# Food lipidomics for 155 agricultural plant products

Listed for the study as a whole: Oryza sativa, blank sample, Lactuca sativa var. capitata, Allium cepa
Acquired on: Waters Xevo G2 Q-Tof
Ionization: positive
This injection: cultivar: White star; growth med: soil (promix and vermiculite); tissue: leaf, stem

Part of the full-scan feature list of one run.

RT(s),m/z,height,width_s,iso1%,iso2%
30,364.0850,3.4e2,3,-,-
30,165.0560,6.6e2,2,-,-
30,228.2011,5.9e2,1,-,-
30,309.0361,4.5e2,2,-,-
30,359.0029,3.3e2,1,-,-
30,207.1554,3.2e2,2,-,-
30,362.0785,3.2e2,2,-,-
30,364.0761,3.0e2,2,-,-
31,203.0520,9.2e2,3,-,-
31,269.2044,8.0e2,1,-,-
31,190.9540,7.1e2,2,-,-
31,237.0219,6.2e2,2,-,-
31,519.0281,5.3e2,1,-,-
31,589.0294,3.0e2,2,-,-
31,327.0435,1.3e3,3,-,-
31,165.0401,7.0e2,2,-,-
31,211.0268,6.3e2,2,-,-
31,591.0307,4.8e2,2,-,-
31,168.9763,4.8e2,4,-,-
31,113.0962,4.0e2,8,-,-
31,318.1350,2.8e2,3,-,-
31,199.1332,1.6e3,7,-,-
31,251.0247,4.0e2,2,-,-
31,147.1167,3.2e2,3,-,-
31,197.0137,1.5e3,4,19,-
31,309.0493,7.7e2,2,-,-
31,139.0240,5.2e2,2,-,-
31,445.0206,4.2e2,2,-,-
32,144.9847,7.7e2,3,-,-
32,267.1868,6.8e2,2,-,-
32,177.0580,3.6e2,3,-,-
32,275.2046,3.0e2,2,-,-
32,311.0453,2.9e2,2,-,-
32,429.0112,4.8e2,2,-,-
32,237.0425,8.4e2,3,-,-
32,341.0394,4.8e2,2,-,-
33,309.0474,1.2e3,3,-,-
33,115.0577,7.6e2,3,-,-
33,517.0104,4.3e2,1,-,-
33,209.0643,4.0e2,2,-,-
33,332.9876,3.4e2,2,-,-
33,171.1481,3.0e2,2,-,-
33,125.0093,3.0e2,4,-,-
33,249.2057,1.4e3,7,-,-
33,188.9576,7.1e2,7,-,-
33,149.0232,6.4e2,8,-,-
33,519.0227,4.5e2,2,-,-
33,205.0725,3.8e2,3,-,-
33,154.9652,3.1e2,5,-,-
33,388.9825,3.1e2,6,-,-
33,171.0873,3.0e2,2,-,-
33,255.1588,6.3e2,2,-,-
33,199.1591,2.9e2,2,-,-
33,196.9981,1.3e3,3,-,-
33,144.9788,4.5e2,1,-,-
33,170.9985,4.3e2,2,-,-
33,257.1916,3.8e2,3,-,-
33,114.0485,3.5e2,3,-,-
34,194.1278,7.2e2,4,-,-
34,181.1262,3.4e2,1,-,-
34,169.0634,2.9e2,2,-,-
34,317.2114,3.0e2,7,-,-
34,136.9534,5.0e2,3,-,-
34,275.2043,3.8e2,2,-,-
34,173.1531,3.7e2,4,-,-
34,251.0017,2.8e2,6,-,-
34,235.0262,1.7e3,2,-,-
34,149.9310,7.8e2,3,-,-
34,207.0905,6.2e2,4,-,-
34,517.0104,3.3e2,2,-,-
35,165.0559,7.3e2,3,-,-
35,155.9740,6.0e2,2,-,-
35,268.1946,6.0e2,4,-,-
35,219.0323,4.5e2,3,-,-
35,359.0284,4.1e2,4,-,-
35,194.1288,3.6e2,3,-,-
35,204.1373,3.1e2,3,-,-
35,390.9752,4.0e2,2,-,-
35,171.1471,3.8e2,5,-,-
35,146.9848,2.8e2,2,-,-
35,309.0573,2.9e2,2,-,-
36,268.1871,1.4e3,2,-,-
36,266.9984,8.1e2,2,-,-
36,235.0300,6.7e2,5,-,-
36,257.1968,4.9e2,3,-,-
36,207.0869,4.0e2,5,-,-
36,359.0056,3.4e2,1,-,-
36,165.0442,9.1e2,4,-,-
36,339.1203,4.0e2,3,-,-
36,357.0136,1.3e3,5,-,-
36,197.0172,7.2e2,2,-,-
36,115.0587,5.8e2,3,-,-
36,136.0815,5.7e2,2,-,-
36,146.9805,3.9e2,4,-,-
36,226.1952,2.8e2,1,-,-
36,147.9297,7.6e2,2,-,-
36,251.0178,3.4e2,2,-,-
37,170.1296,6.0e2,7,-,-
37,207.1708,3.0e2,3,-,-
37,267.0032,7.2e2,2,-,-
37,190.9599,5.6e2,3,-,-
37,269.0003,5.6e2,1,-,-
37,309.0495,5.4e2,2,-,-
37,274.2822,2.8e2,3,-,-
37,153.0896,2.8e2,2,-,-
38,176.9854,1.0e3,1,-,-
38,147.9328,8.0e2,8,-,-
38,163.0249,6.3e2,3,-,-
38,226.1992,3.0e2,2,-,-
38,358.9971,3.0e2,2,-,-
38,190.9533,6.5e2,3,-,-
38,154.9679,5.6e2,3,-,-
38,253.0422,5.0e2,2,-,-
38,359.0036,3.0e2,2,-,-
39,197.0079,1.0e3,3,-,-
39,185.1061,4.8e2,2,-,-
39,204.1374,2.9e2,2,-,-
39,104.9830,1.1e3,5,-,-
39,187.1366,4.5e2,3,-,-
39,271.1455,3.1e2,2,-,-
40,149.0235,7.0e2,3,-,-
40,391.2874,4.3e2,1,-,-
40,146.9759,4.2e2,1,-,-
40,129.1010,4.0e2,2,-,-
40,118.0861,7.2e2,3,-,-
40,170.1312,5.1e2,2,-,-
40,357.0063,5.0e2,2,-,-
40,161.0112,3.3e2,3,-,-
40,226.2017,2.9e2,2,-,-
41,144.9823,1.2e3,7,-,-
41,225.0868,4.2e2,2,-,-
41,166.0420,3.2e2,2,-,-
41,266.9990,9.5e2,6,-,-
41,373.0095,4.4e2,1,-,-
41,274.2725,3.6e2,1,-,-
41,237.0457,7.4e2,9,-,-
41,753.3989,4.8e2,2,-,-
41,190.9575,8.6e2,3,-,-
41,228.9829,2.9e2,1,-,-
42,196.9981,5.1e2,3,-,-
42,323.1137,4.6e2,5,-,-
42,149.1353,4.0e2,4,-,-
42,115.0559,3.8e2,2,-,-
42,170.1301,3.9e2,2,-,-
42,591.3506,3.8e2,1,-,-
42,195.1372,1.4e3,3,-,-
42,129.0339,5.9e2,3,-,-
42,325.0419,4.5e2,2,-,-
42,776.3813,4.3e2,4,-,-
42,331.2665,3.4e2,3,-,-
42,195.1408,1.5e3,4,-,-
42,776.3979,7.2e2,3,-,-
42,753.4136,3.7e2,2,-,-
43,279.1027,3.4e2,2,-,-
43,445.2996,1.5e3,4,-,-
43,771.4457,5.8e2,3,-,-
43,197.0016,5.6e2,2,-,-
43,517.0105,4.7e2,3,-,-
44,213.1486,4.2e2,3,-,-
44,170.1222,3.4e2,2,-,-
44,147.9270,7.3e2,2,-,-
44,218.1559,5.3e2,2,-,-
44,772.4295,4.3e2,2,-,-
44,517.0217,5.5e2,1,-,-
44,343.2250,5.2e2,3,-,-
44,753.3979,4.8e2,6,-,-
45,333.2880,8.0e2,3,-,-
45,770.4271,1.6e3,3,-,-
45,388.9781,5.5e2,3,-,-
45,146.9831,4.5e2,2,-,-
45,445.2953,1.5e3,5,-,-
45,288.2898,7.1e2,5,-,-
45,202.1220,5.2e2,1,-,-
45,182.9883,4.7e2,4,-,-
45,519.0298,2.9e2,4,-,-
45,607.3391,4.1e2,2,-,-
45,171.1471,3.5e2,1,-,-
45,776.3865,3.5e2,3,-,-
45,129.0395,3.4e2,2,-,-
46,147.9347,7.9e2,6,-,-
46,343.2951,5.5e2,5,34,-
46,466.9210,5.1e2,2,-,-
46,194.9985,5.1e2,2,-,-
46,331.2738,4.7e2,3,-,-
46,240.2315,3.6e2,3,-,-
46,235.0256,3.6e2,2,-,-
46,775.3855,1.2e3,8,-,-
46,446.2965,5.5e2,3,-,-
46,149.0209,5.4e2,2,-,-
46,131.0554,3.3e2,4,-,-
46,104.9812,2.9e2,2,-,-
47,227.0647,6.6e2,6,-,-
47,190.9574,5.8e2,2,-,-
47,391.2792,4.7e2,2,-,-
47,343.3017,3.9e2,3,-,-
47,239.0601,1.1e3,2,-,-
47,188.9562,5.6e2,3,-,-
47,776.4024,4.4e2,2,-,-
47,289.2917,3.7e2,4,-,-
47,770.4306,1.7e3,2,-,-
47,517.0114,5.1e2,5,-,-
47,149.1304,2.9e2,2,-,-
48,446.3031,4.5e2,2,-,-
48,420.9595,3.0e2,2,-,-
48,187.1325,4.3e2,1,-,-
48,119.0018,3.9e2,2,-,-
48,145.0114,3.7e2,3,-,-
48,197.0004,6.0e2,6,-,-
48,115.0583,4.1e2,4,-,-
48,207.1535,3.0e2,2,-,-
49,170.1279,9.7e2,5,-,-
49,812.4515,5.6e2,4,-,-
49,298.9715,3.5e2,2,-,-
49,188.9593,8.6e2,1,-,-
49,147.0272,5.3e2,3,-,-
49,195.1351,4.9e2,2,-,-
49,103.0587,3.1e2,2,-,-
49,1046.5623,3.1e2,2,-,-
49,333.2836,1.1e3,6,-,-
49,466.9228,9.0e2,6,-,-
50,190.9585,6.0e2,3,-,-
50,118.0873,5.4e2,3,-,-
50,422.9446,3.4e2,1,-,-
50,288.2907,1.5e3,3,-,-
50,330.2601,5.0e2,2,-,-
50,420.9431,4.9e2,1,-,-
50,230.2505,4.7e2,2,-,-
50,182.9816,4.5e2,2,-,-
50,187.1268,2.8e2,1,-,-
50,145.0139,7.3e2,3,-,-
50,466.9299,5.9e2,4,-,-
50,187.1354,3.8e2,2,-,-
51,267.0024,7.3e2,6,-,-
51,146.9816,4.6e2,2,-,-
51,131.0518,3.0e2,3,-,-
51,293.2099,8.0e2,8,-,-
51,155.9782,3.9e2,3,-,-
51,179.0075,2.9e2,2,-,-
51,464.9263,7.7e2,5,-,-
51,420.9527,5.4e2,4,-,-
51,118.0906,3.7e2,2,-,-
52,170.1308,4.8e2,3,-,-
52,196.9920,3.4e2,2,-,-
52,147.9322,9.4e2,11,-,-
52,341.0140,3.0e2,2,-,-
52,147.9287,4.7e2,2,-,-
52,149.0256,4.0e2,2,-,-
53,171.1433,3.1e2,2,-,-
53,342.9345,5.7e2,2,-,-
53,517.0111,4.9e2,2,-,-
53,135.1183,3.1e2,4,-,-
53,136.9572,3.6e2,4,-,-
53,288.2898,7.6e2,3,-,-
53,812.4308,5.1e2,3,-,-
53,230.2464,3.6e2,2,-,-
54,144.9820,8.1e2,2,-,-
54,196.9973,5.6e2,1,-,-
54,153.1276,4.5e2,3,-,-
54,812.4580,3.8e2,1,-,-
54,519.0263,3.5e2,3,-,-
54,343.2319,6.0e2,2,-,-
54,149.9284,7.2e2,3,-,-
55,386.9710,3.3e2,3,-,-
55,145.0188,4.3e2,1,-,-
55,131.0541,3.6e2,4,-,-
55,104.9843,5.2e2,4,-,-
56,190.9599,5.9e2,5,-,-
56,171.1476,5.9e2,2,-,-
56,227.1642,1.4e3,6,-,-
56,342.9444,6.6e2,3,-,-
56,129.0379,4.7e2,2,-,-
56,269.0202,3.1e2,2,-,-
57,181.1263,7.4e2,2,-,-
57,517.0138,4.9e2,4,-,-
57,344.9368,3.7e2,7,-,-
57,147.0302,4.5e2,2,-,-
57,342.9345,3.2e2,2,-,-
57,187.1310,4.4e2,3,-,-
57,429.2980,3.4e2,2,-,-
58,181.1223,6.3e2,2,-,-
58,267.0025,2.9e2,3,-,-
58,197.0054,6.7e2,2,-,-
58,277.1811,5.0e2,3,-,-
58,304.2931,3.1e2,3,-,-
58,145.0116,2.8e2,3,-,-
59,118.0907,2.9e2,3,-,-
59,221.1170,1.3e3,5,19,-
59,149.9335,7.1e2,9,-,-
59,170.1301,4.8e2,9,-,-
60,203.1115,3.0e2,4,-,-
60,294.2061,1.1e3,6,14,-
60,203.1070,3.1e2,4,-,-
61,147.9321,8.7e2,6,-,-
61,199.0289,3.3e2,6,-,-
62,319.2957,2.8e2,5,-,-
63,221.1193,9.4e2,3,-,-
63,300.2859,4.0e2,3,-,-
64,139.0465,4.6e2,2,-,-
65,300.2879,7.2e2,4,-,-
66,309.2215,5.0e2,8,-,-
66,171.1454,4.6e2,5,-,-
67,599.4044,6.9e2,5,-,-
67,170.1264,5.8e2,13,-,-
67,309.2134,5.0e2,6,-,-
67,235.1717,3.4e2,4,-,-
68,196.9974,4.6e2,10,-,-
70,144.9818,8.3e2,4,-,-
70,146.9782,4.3e2,3,-,-
70,327.2203,4.0e2,2,-,-
70,391.2702,3.5e2,3,-,-
70,267.0023,3.6e2,1,-,-
70,374.9114,7.5e2,4,-,-
71,599.4087,3.2e2,2,-,-
71,377.9137,2.8e2,3,-,-
71,316.3224,4.8e2,7,-,-
71,149.9307,7.9e2,1,-,-
71,280.0963,4.6e2,1,-,-
72,599.4166,3.1e2,3,-,-
72,147.9306,7.2e2,11,-,-
72,333.2833,6.2e2,4,-,-
73,199.1692,4.1e2,2,-,-
73,280.2369,2.8e2,2,-,-
73,171.1499,4.9e2,4,-,-
73,188.9602,6.8e2,2,-,-
73,155.9736,3.4e2,2,-,-
73,147.0279,3.4e2,4,-,-
73,141.9602,3.0e2,2,-,-
74,118.0811,4.3e2,1,-,-
74,196.9974,3.5e2,3,-,-
74,194.9940,3.3e2,3,-,-
74,259.1871,7.8e2,3,-,-
74,113.0398,4.4e2,3,-,-
76,279.2285,1.1e3,2,30,-
76,267.1732,4.4e2,4,-,-
77,146.9814,3.8e2,4,-,-
78,1032.5785,1.6e3,5,66,-
78,265.1433,1.2e3,7,-,-
78,191.0704,8.3e2,7,-,-
78,167.0303,8.2e2,3,-,-
78,145.0135,3.6e2,4,-,-
78,330.2950,3.4e2,5,-,-
78,146.9766,3.2e2,3,-,-
78,383.2549,5.1e2,7,-,-
78,167.0374,5.0e2,6,-,-
79,870.4938,5.5e2,4,-,-
80,315.2685,5.6e2,3,-,-
80,397.3051,4.6e2,4,-,-
80,1034.5927,4.4e2,6,-,-
80,190.9447,3.3e2,3,-,-
81,144.9829,9.8e2,3,-,-
81,316.3218,6.4e2,5,-,-
81,342.3046,3.5e2,3,-,-
81,398.3038,3.4e2,3,-,-
81,241.2031,3.2e2,8,-,-
82,317.2828,3.2e2,3,-,-
82,397.3094,1.1e3,3,-,-
82,118.0851,5.8e2,2,-,-
82,577.3719,4.4e2,5,-,-
82,869.4911,1.2e3,6,38,-
82,280.2626,4.1e2,3,-,-
82,886.5050,4.0e2,2,-,-
83,902.5228,3.1e2,1,-,-
83,197.0068,9.3e2,2,-,-
83,190.9574,7.4e2,28,-,-
83,723.4295,4.4e2,1,-,-
83,227.2000,4.4e2,1,-,-
83,170.1295,4.0e2,2,-,-
84,398.3125,3.4e2,2,-,-
84,342.2927,2.9e2,2,-,-
84,247.2253,3.0e2,4,-,-
84,188.9573,7.5e2,12,-,-
84,146.9816,3.7e2,3,-,-
84,602.4216,4.2e2,2,-,-
85,197.0125,1.0e3,2,-,-
85,170.1345,7.2e2,2,-,-
85,601.4246,4.8e2,2,-,-
85,599.4122,5.3e2,4,-,-
85,170.1264,5.3e2,4,-,-
85,314.2624,4.9e2,4,-,-
85,330.2550,4.2e2,3,-,-
85,490.9403,3.7e2,2,-,-
85,601.4141,6.8e2,1,-,-
85,171.1497,3.7e2,2,-,-
86,149.9232,3.2e2,1,-,-
86,619.4406,4.0e2,4,-,-
87,599.3981,5.0e2,4,-,-
87,129.1016,3.0e2,4,-,-
87,314.2742,5.6e2,2,-,-
88,190.9596,5.0e2,4,-,-
89,171.1520,3.8e2,7,-,-
89,723.4347,2.9e2,6,-,-
89,497.3118,5.1e2,6,-,-
89,221.1537,4.0e2,6,-,-
90,298.2679,1.7e3,5,-,-
90,280.2620,1.2e3,5,-,-
90,118.0866,4.3e2,7,-,-
90,261.2207,3.9e2,5,-,-
90,383.2618,3.0e2,5,-,-
91,537.3072,1.0e3,3,-,-
91,410.2786,7.1e2,5,-,-
